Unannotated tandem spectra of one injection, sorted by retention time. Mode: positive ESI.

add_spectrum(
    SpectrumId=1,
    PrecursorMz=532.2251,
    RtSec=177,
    mzs=[74.0613,84.0799,114.1010,129.1016,136.0750,187.1063,201.0894,265.0854,275.0934,325.1075,342.1081,473.1435,474.1454,475.1536],
    intensities=[9,10,9,12,9,10,13,13,24,9,11,100,29,10]
)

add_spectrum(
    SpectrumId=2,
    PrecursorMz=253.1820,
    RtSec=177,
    mzs=[121.0094,123.0243,125.0050,132.0433,149.0043,150.0129,166.0311,176.0161,177.0235,178.0259,190.0313,191.0369,194.0272,236.0372],
    intensities=[13,5,6,6,26,6,10,29,100,13,31,7,8,16]
)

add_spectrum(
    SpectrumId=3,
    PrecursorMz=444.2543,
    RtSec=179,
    mzs=[70.0650,84.0427,84.0799,110.0598,136.0764,138.0541,139.0547,140.0689,180.1026,182.1174,185.1636,215.1357,319.1637,444.2505],
    intensities=[9,10,10,12,9,100,9,32,30,14,10,10,20,81]
)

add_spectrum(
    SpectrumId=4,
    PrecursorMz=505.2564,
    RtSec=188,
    mzs=[86.0974,110.0692,120.0797,183.1003,267.1232,282.1177,285.1366,318.1284,360.1506,443.1308,444.1440,491.6899,502.2144,503.2054],
    intensities=[40,30,47,47,100,25,60,23,54,37,35,29,36,33]
)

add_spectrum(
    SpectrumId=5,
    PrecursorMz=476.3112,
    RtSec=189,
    mzs=[86.0964,89.0616,110.0698,120.0796,129.1005,136.0721,143.1184,164.0667,185.0913,187.1465,236.0925,267.1122,281.1019,331.1295],
    intensities=[69,93,100,82,45,100,65,71,53,52,44,49,48,56]
)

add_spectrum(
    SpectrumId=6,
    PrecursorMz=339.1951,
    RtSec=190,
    mzs=[83.0857,108.0791,126.0906,134.0957,135.0903,136.0748,137.0597,137.0831,151.0749,163.0880,164.0704,181.0958,196.0961,197.0805],
    intensities=[5,4,11,5,7,30,5,17,10,11,15,17,100,19]
)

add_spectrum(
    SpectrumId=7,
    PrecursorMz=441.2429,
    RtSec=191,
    mzs=[70.0637,86.0950,136.0741,138.0546,164.0697,180.0994,228.0999,243.1246,244.1277,256.0488,299.1317,316.1551,317.1569,318.1620],
    intensities=[6,6,11,6,6,4,5,31,8,5,6,100,17,4]
)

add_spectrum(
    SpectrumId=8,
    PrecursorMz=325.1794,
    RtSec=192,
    mzs=[122.0612,124.0734,126.0897,136.0749,137.0779,164.0696,165.0734,182.0803],
    intensities=[5,11,6,90,7,100,9,12]
)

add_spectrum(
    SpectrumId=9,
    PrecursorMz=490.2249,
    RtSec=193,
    mzs=[70.0642,86.0968,126.0933,129.0998,136.0748,193.1045,261.0911,283.1028,301.1170,302.1043,329.1127,345.1404,347.1221,348.1282],
    intensities=[10,12,10,18,12,8,8,11,24,9,22,9,100,22]
)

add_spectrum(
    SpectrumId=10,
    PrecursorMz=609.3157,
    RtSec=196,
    mzs=[86.0958,128.0703,129.1001,136.0751,215.1409,234.1272,292.0971,293.1025,303.1391,324.1308,339.0849,422.6965,510.2114,609.3094],
    intensities=[3,2,3,5,2,2,21,4,2,2,2,2,2,100]
)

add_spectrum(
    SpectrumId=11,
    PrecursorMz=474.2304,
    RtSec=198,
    mzs=[70.0630,84.0819,86.0958,132.1024,137.0657,138.0544,180.1020,210.1072,258.1088,313.1177,331.1284,332.1327,333.1342,346.1670],
    intensities=[11,13,19,9,11,12,10,8,17,21,100,22,12,9]
)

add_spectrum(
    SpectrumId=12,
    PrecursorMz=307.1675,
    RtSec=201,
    mzs=[79.0532,91.0571,115.0557,120.0795,122.0605,123.0687,124.0757,136.0751,136.1112,137.0780,138.0928,139.0932,164.0695,180.1017],
    intensities=[5,7,6,7,5,7,10,100,4,7,51,11,40,10]
)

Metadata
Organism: Homo sapiens
MS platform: maXis
Preparation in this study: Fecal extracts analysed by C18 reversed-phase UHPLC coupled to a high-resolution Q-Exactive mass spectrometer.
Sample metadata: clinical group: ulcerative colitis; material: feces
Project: IBD Severity Part 2 Human Samples
Tags: Human, IBD, Fecal, Serum
